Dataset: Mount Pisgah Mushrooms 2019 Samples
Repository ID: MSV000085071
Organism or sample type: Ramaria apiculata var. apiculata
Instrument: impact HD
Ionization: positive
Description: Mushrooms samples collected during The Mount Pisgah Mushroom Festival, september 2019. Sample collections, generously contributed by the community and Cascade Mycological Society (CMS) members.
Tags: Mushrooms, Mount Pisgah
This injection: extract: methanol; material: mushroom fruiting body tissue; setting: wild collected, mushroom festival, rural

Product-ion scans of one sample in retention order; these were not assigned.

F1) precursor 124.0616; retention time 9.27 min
80.0209  0.04
83.0304  0.43
107.0312  0.11
121.0630  0.03
122.0708  0.12
124.0609  1.00

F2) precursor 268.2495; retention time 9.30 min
80.9177  0.10
83.0548  0.10
100.0834  0.06
109.0752  0.08
137.1093  0.05
184.1861  0.07
186.2017  0.17
226.2371  1.00
227.2399  0.12
268.2476  0.16

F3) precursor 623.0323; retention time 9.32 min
331.9436  0.09
351.9563  0.07
353.9477  0.04
393.9632  0.16
413.9709  0.12
415.9643  0.09
455.9834  0.15
475.9904  0.15
477.9856  0.26
478.9806  0.04
540.0044  0.78
541.0037  0.07
558.0155  0.29
623.0306  1.00

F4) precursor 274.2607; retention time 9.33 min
70.0324  0.07
88.0449  0.08
100.0509  0.04
102.0636  0.05
106.0567  0.07
213.8531  0.03
218.8524  0.03
230.1155  0.03
254.2331  0.09
256.2477  0.12
274.2606  1.00

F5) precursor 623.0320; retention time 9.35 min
287.9362  0.05
289.9319  0.04
290.9172  0.04
331.9446  0.08
351.9503  0.06
353.9479  0.05
373.9596  0.04
393.9642  0.16
413.9711  0.09
415.9671  0.12
455.9816  0.15
457.9781  0.05
475.9893  0.17
477.9858  0.33
540.0044  0.80
541.0085  0.10
558.0156  0.23
559.0161  0.05
623.0317  1.00

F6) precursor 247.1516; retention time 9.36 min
107.0352  0.04
116.9587  0.05
117.9342  0.04
118.9537  0.06
119.9306  0.03
124.0615  1.00
125.0636  0.06
133.9497  0.05
134.9365  0.05
135.9462  0.21
136.9561  0.08
137.9447  0.05
141.9538  0.03
145.9414  0.10
147.9402  0.03
148.0636  0.21
148.0885  0.04
153.9600  0.03
165.0898  0.09
190.0967  0.05
228.2183  0.03

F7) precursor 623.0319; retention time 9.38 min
289.9304  0.06
331.9416  0.08
351.9512  0.07
393.9644  0.15
413.9702  0.12
415.9662  0.11
455.9832  0.15
457.9817  0.05
475.9914  0.14
477.9854  0.30
478.9849  0.06
540.0040  0.80
541.0065  0.08
558.0156  0.26
623.0316  1.00

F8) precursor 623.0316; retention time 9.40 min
289.9301  0.07
291.9271  0.06
331.9438  0.11
351.9509  0.09
373.9553  0.05
393.9641  0.17
413.9703  0.12
415.9658  0.14
455.9817  0.15
457.9812  0.06
475.9898  0.21
477.9862  0.34
540.0032  0.86
541.0057  0.12
558.0143  0.28
559.0181  0.04
623.0315  1.00

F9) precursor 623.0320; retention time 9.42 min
289.9327  0.05
331.9447  0.11
351.9501  0.07
353.9454  0.05
393.9635  0.22
395.9585  0.04
413.9721  0.10
415.9663  0.11
455.9810  0.15
457.9812  0.04
475.9911  0.19
477.9866  0.31
478.9831  0.05
540.0038  0.74
541.0056  0.10
558.0156  0.28
623.0316  1.00

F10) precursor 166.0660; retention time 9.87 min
84.9298  1.00
91.0262  0.06
103.0272  0.32
107.0345  0.07
118.0436  0.06
120.0551  0.33
121.0598  0.05
124.0626  0.13

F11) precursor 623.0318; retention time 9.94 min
269.9242  0.04
289.9302  0.06
290.9149  0.04
291.9245  0.04
329.9483  0.04
331.9442  0.11
333.9389  0.04
351.9502  0.07
373.9576  0.04
393.9637  0.22
413.9701  0.10
415.9670  0.13
455.9821  0.16
457.9769  0.07
475.9892  0.19
477.9841  0.34
478.9833  0.05
540.0035  0.83
541.0033  0.09
558.0146  0.25
623.0316  1.00

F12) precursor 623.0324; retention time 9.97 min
289.9318  0.06
290.9150  0.04
331.9444  0.10
351.9503  0.05
353.9462  0.04
393.9640  0.15
413.9714  0.12
415.9662  0.12
455.9836  0.15
457.9767  0.04
475.9906  0.19
477.9856  0.30
540.0045  0.86
541.0070  0.08
558.0144  0.26
623.0312  1.00

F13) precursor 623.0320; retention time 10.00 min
287.9341  0.04
289.9310  0.07
291.9243  0.04
329.9472  0.05
331.9436  0.10
333.9394  0.04
351.9523  0.08
353.9484  0.04
393.9624  0.18
413.9698  0.10
415.9669  0.13
455.9822  0.16
457.9775  0.06
475.9907  0.17
477.9846  0.29
540.0036  0.92
541.0051  0.12
558.0144  0.30
623.0315  1.00
